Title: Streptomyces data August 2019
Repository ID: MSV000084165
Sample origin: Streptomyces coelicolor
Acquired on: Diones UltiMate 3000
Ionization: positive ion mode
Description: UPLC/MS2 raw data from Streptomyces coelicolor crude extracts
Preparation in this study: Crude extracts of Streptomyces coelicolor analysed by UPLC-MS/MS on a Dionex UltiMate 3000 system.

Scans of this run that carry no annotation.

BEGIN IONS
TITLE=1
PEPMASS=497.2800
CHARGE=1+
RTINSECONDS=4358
151.879 65
161.071 138
162.079 76
177.066 999
238.776 71
316.075 67
380.272 108
408.265 797
END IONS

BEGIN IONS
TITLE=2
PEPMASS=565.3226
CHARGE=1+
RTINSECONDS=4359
117.865 21
392.269 163
430.247 85
448.261 88
519.317 29
521.328 833
565.317 999
END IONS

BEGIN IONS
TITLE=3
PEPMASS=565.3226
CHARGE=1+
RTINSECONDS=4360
97.932 18
302.130 18
323.326 20
366.671 18
372.035 21
392.269 155
430.249 74
448.260 81
506.306 36
519.313 32
521.328 883
547.308 19
550.597 18
565.317 999
END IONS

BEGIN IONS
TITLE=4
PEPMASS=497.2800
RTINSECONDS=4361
84.956 62
161.072 134
162.079 80
176.060 137
177.066 999
187.968 65
219.177 60
244.991 68
380.269 83
408.265 803
412.374 74
439.957 73
452.904 74
END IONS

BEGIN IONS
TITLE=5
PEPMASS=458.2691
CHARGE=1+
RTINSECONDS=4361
58.998 56
162.079 79
177.067 113
191.083 78
200.931 61
224.090 117
332.171 74
392.271 999
407.256 114
END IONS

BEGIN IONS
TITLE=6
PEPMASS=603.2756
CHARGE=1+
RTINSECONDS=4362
66.891 46
217.050 999
233.028 58
243.030 83
294.120 64
301.070 83
313.070 249
405.170 68
425.197 659
474.424 67
536.447 67
586.989 58
END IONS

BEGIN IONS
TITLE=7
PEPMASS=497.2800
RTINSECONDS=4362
106.900 70
113.855 73
161.071 132
176.059 75
177.066 940
192.159 66
309.728 68
356.259 75
360.797 103
371.112 79
376.241 115
408.265 999
END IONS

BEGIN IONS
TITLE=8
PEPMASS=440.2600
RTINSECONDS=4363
153.067 24
154.881 22
162.079 90
177.066 107
217.135 20
336.171 71
350.187 38
364.204 29
380.235 147
393.241 33
395.232 26
406.251 140
407.257 999
408.228 164
422.244 124
423.251 40
440.254 174
END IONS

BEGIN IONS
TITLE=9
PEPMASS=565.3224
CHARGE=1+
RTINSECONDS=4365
326.131 22
392.270 196
404.269 23
430.250 84
448.260 109
506.306 26
519.312 34
521.328 834
565.317 999
END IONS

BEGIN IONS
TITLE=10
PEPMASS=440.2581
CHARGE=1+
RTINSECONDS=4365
153.066 37
162.078 42
175.087 23
175.782 20
177.066 35
272.812 23
288.196 34
336.171 88
350.184 39
364.201 41
378.216 23
380.234 137
391.200 27
392.232 26
393.242 32
406.249 137
407.257 999
408.227 195
422.243 89
423.247 30
440.255 141
END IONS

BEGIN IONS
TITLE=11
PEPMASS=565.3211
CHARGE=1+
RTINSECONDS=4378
302.129 20
392.269 186
404.270 22
430.250 84
448.260 108
489.302 20
506.305 35
519.311 33
521.328 789
565.317 999
END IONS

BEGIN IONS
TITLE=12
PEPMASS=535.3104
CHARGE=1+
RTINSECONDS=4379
144.044 12
316.108 200
392.269 160
418.249 566
520.284 12
535.307 999
END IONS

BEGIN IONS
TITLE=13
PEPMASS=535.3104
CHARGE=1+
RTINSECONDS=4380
144.045 22
316.108 157
392.270 157
418.249 553
520.285 21
535.307 999
END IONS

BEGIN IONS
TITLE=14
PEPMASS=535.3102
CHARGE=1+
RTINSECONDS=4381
144.045 20
316.108 125
392.269 165
418.249 553
520.282 18
535.307 999
END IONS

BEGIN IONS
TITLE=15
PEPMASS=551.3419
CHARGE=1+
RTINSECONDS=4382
51.931 7
100.024 9
130.001 8
194.192 8
230.190 8
256.861 8
326.061 8
345.390 9
364.867 9
392.269 185
392.312 10
416.276 11
434.282 288
519.284 10
520.318 56
533.296 15
551.339 999
END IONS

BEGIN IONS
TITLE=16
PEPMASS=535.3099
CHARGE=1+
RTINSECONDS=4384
144.045 20
316.108 149
390.255 14
392.270 186
418.249 597
520.284 15
535.307 999
END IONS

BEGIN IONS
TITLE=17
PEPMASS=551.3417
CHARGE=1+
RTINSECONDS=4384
53.078 7
60.993 7
66.056 6
77.040 7
158.971 8
221.868 7
316.109 9
392.269 190
434.281 284
443.064 10
485.595 8
505.297 13
520.326 16
551.339 999
END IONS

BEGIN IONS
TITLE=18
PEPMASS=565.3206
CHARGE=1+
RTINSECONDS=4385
302.129 26
392.269 203
404.270 17
430.249 89
448.260 119
504.301 18
506.304 34
519.311 37
521.328 841
565.317 999
END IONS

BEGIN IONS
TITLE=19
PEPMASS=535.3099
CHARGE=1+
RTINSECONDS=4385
144.045 16
316.108 164
392.270 160
418.249 570
520.284 15
535.307 999
END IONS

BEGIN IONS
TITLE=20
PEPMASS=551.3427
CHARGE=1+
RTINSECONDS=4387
160.077 14
296.192 8
392.270 178
434.281 296
520.320 39
521.327 12
551.339 999
END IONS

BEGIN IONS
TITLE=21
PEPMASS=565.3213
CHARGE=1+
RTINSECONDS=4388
302.129 29
392.270 200
404.268 21
430.250 91
448.260 122
506.305 30
519.311 40
521.328 824
565.317 999
END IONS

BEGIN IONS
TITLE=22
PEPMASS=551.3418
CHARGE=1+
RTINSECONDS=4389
157.932 8
160.077 8
240.909 9
313.061 7
392.270 131
434.282 215
434.342 8
520.318 32
551.339 999
END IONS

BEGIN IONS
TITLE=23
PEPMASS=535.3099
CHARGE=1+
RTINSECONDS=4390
144.045 11
316.108 280
392.270 147
418.249 504
535.307 999
END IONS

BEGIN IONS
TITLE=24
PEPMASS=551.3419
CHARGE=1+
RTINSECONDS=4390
118.065 9
160.076 7
392.269 172
434.281 287
520.319 32
521.330 12
551.339 999
END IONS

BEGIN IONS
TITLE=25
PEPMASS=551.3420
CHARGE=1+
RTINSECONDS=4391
118.065 6
144.044 5
160.076 20
304.110 5
316.110 7
392.270 181
434.282 268
505.296 9
519.281 7
520.320 32
521.329 10
533.334 7
551.339 999
END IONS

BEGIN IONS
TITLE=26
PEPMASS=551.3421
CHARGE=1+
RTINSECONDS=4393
118.065 8
160.076 20
304.108 6
392.270 168
434.281 285
519.277 9
520.320 42
521.328 8
533.327 19
551.339 999
END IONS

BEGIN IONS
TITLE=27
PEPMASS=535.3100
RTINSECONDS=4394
230.189 10
304.105 10
316.108 455
392.270 126
418.249 442
520.284 13
535.307 999
END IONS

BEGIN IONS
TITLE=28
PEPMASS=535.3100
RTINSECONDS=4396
144.045 12
303.137 13
316.108 444
346.307 11
392.270 118
418.249 389
503.283 14
520.282 18
535.307 999
END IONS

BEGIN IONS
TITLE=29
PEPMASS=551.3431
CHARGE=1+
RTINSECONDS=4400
160.077 21
392.270 166
434.220 8
434.280 267
505.299 6
520.320 28
521.329 18
533.328 10
551.338 999
END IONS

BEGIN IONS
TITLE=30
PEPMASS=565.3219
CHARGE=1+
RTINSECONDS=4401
302.130 21
326.128 18
392.270 196
404.271 23
430.250 83
448.260 100
504.301 19
506.305 34
519.314 36
521.328 803
565.317 999
END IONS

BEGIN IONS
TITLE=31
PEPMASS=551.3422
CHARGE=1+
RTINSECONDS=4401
160.076 9
392.270 176
434.281 304
505.296 8
520.318 37
521.332 7
533.326 20
551.339 999
END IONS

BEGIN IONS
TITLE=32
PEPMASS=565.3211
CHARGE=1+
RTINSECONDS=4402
302.130 31
392.269 194
404.269 21
430.250 100
448.260 120
504.303 23
506.304 35
519.311 44
521.328 874
565.318 999
END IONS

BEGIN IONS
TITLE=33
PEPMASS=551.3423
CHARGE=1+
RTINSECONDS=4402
118.066 10
160.076 8
392.270 188
434.282 306
520.320 36
521.330 26
533.326 6
551.339 999
END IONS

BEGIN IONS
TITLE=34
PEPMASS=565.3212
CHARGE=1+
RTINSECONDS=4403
302.130 21
326.130 18
392.269 173
404.269 20
430.250 82
448.260 105
506.304 36
519.311 33
521.328 796
565.317 999
END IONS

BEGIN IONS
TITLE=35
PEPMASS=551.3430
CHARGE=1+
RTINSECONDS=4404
118.065 16
160.076 10
392.270 202
434.281 295
505.295 9
520.320 32
521.326 19
533.325 21
551.339 999
END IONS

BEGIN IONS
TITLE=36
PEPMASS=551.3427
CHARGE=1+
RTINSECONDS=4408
71.036 16
84.955 14
392.269 164
434.281 307
520.321 24
551.338 999
END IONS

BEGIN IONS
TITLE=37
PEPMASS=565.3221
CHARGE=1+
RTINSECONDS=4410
94.912 21
302.128 34
309.112 28
368.165 32
392.269 201
430.248 36
448.260 124
487.583 27
519.308 37
521.328 856
565.318 999
END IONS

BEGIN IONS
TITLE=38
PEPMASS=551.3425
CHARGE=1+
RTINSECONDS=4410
71.888 15
90.120 15
392.269 198
434.282 221
487.788 20
520.319 68
551.338 999
END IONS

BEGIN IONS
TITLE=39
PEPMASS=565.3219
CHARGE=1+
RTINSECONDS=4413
196.102 46
392.270 229
448.260 121
521.327 702
565.318 999
END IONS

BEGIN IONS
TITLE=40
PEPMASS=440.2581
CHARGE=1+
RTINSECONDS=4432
174.078 65
187.169 68
193.845 70
288.197 121
303.205 72
348.975 65
353.222 86
366.218 85
371.349 72
380.232 999
407.257 304
408.229 318
440.253 875
END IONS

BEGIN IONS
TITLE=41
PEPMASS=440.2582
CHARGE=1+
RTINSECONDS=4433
166.120 38
215.972 42
227.111 54
288.198 90
303.209 90
338.223 62
338.361 45
353.223 55
366.218 153
380.233 999
407.259 211
408.229 274
412.093 51
440.256 553
END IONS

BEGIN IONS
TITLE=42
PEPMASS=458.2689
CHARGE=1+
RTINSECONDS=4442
82.958 50
137.071 103
139.980 59
163.112 431
165.067 94
189.164 86
193.062 89
203.107 62
231.175 325
233.190 88
234.184 73
241.159 89
248.200 120
259.170 999
267.266 50
276.196 354
289.244 66
379.971 66
END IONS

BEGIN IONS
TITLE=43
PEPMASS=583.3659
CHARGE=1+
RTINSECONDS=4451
130.066 7
144.081 8
172.076 7
394.285 261
407.296 8
436.297 98
466.307 307
507.311 40
522.335 250
522.413 8
523.342 51
535.345 76
583.364 999
END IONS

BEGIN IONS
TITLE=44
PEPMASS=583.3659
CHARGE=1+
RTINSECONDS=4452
130.066 8
172.076 8
394.285 243
436.298 80
466.307 278
507.312 37
522.336 229
523.342 44
535.343 60
583.365 999
END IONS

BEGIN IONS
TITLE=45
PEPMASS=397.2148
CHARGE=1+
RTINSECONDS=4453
88.040 25
112.040 27
130.050 32
268.173 183
309.199 999
338.178 107
351.209 39
355.204 173
END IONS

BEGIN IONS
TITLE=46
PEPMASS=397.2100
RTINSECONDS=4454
268.173 210
309.199 999
338.180 117
355.206 173
END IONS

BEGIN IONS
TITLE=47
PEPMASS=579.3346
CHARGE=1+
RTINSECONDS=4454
54.052 14
144.995 20
205.997 19
264.724 20
281.768 19
392.270 379
430.251 76
462.276 116
479.043 19
519.313 29
579.333 999
END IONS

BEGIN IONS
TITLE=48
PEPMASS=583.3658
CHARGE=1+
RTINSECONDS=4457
100.028 37
327.884 46
394.286 256
432.831 38
436.294 119
466.308 340
507.314 54
522.336 259
523.347 48
535.351 65
583.367 999
END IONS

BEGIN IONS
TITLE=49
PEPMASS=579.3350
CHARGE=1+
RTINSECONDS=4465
63.981 11
188.071 29
298.833 15
392.269 417
430.252 114
462.275 122
579.333 999
END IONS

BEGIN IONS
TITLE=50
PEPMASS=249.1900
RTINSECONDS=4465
57.071 141
110.061 35
137.060 65
161.096 39
192.139 203
193.123 999
193.142 545
END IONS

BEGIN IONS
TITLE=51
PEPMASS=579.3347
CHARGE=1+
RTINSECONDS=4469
50.946 14
75.108 15
151.142 19
188.072 28
217.826 17
392.269 427
430.251 119
441.272 19
462.275 125
520.632 19
579.334 999
END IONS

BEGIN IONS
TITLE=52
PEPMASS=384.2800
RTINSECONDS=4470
126.055 66
173.097 20
177.091 81
189.092 130
203.106 145
209.117 277
231.176 72
237.112 999
241.159 27
259.169 759
283.153 259
293.176 140
339.218 68
END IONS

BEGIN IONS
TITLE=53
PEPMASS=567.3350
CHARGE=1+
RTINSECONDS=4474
302.130 46
326.131 26
368.164 74
394.286 211
432.266 182
450.275 168
508.317 22
521.330 67
523.344 999
567.333 771
END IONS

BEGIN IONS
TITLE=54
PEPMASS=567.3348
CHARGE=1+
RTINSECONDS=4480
290.129 35
302.129 35
326.129 54
368.163 56
394.285 234
432.266 208
450.276 170
508.321 39
521.331 63
523.344 999
567.333 750
END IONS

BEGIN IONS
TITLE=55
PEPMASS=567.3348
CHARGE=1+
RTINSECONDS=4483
290.130 27
302.130 26
326.129 37
368.163 44
394.285 236
432.266 158
450.277 145
508.322 51
521.326 71
523.344 999
567.333 692
END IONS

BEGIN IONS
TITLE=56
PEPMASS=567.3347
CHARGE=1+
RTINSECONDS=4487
290.130 23
302.129 31
326.129 51
368.164 52
394.285 235
432.265 193
450.276 150
508.319 51
521.329 76
523.343 999
567.333 688
END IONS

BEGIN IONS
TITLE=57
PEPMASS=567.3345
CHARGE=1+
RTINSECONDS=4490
302.130 30
326.129 57
368.161 50
394.286 244
432.265 224
450.276 135
508.319 62
521.329 79
523.344 999
567.333 694
END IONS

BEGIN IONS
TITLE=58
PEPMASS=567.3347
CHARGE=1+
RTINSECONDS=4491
326.128 29
368.164 59
393.277 26
394.286 265
432.265 220
450.278 167
508.319 55
521.331 30
523.343 999
567.333 698
END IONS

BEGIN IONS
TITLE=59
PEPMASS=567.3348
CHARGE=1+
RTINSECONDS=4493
65.078 22
83.944 25
130.901 23
177.986 25
326.130 42
394.287 243
432.267 167
450.279 102
485.393 27
521.328 31
523.344 999
567.333 664
END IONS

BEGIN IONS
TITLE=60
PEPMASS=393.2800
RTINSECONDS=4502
238.098 255
252.113 887
253.121 475
266.129 242
308.175 32
322.191 26
350.220 26
378.254 431
393.277 999
END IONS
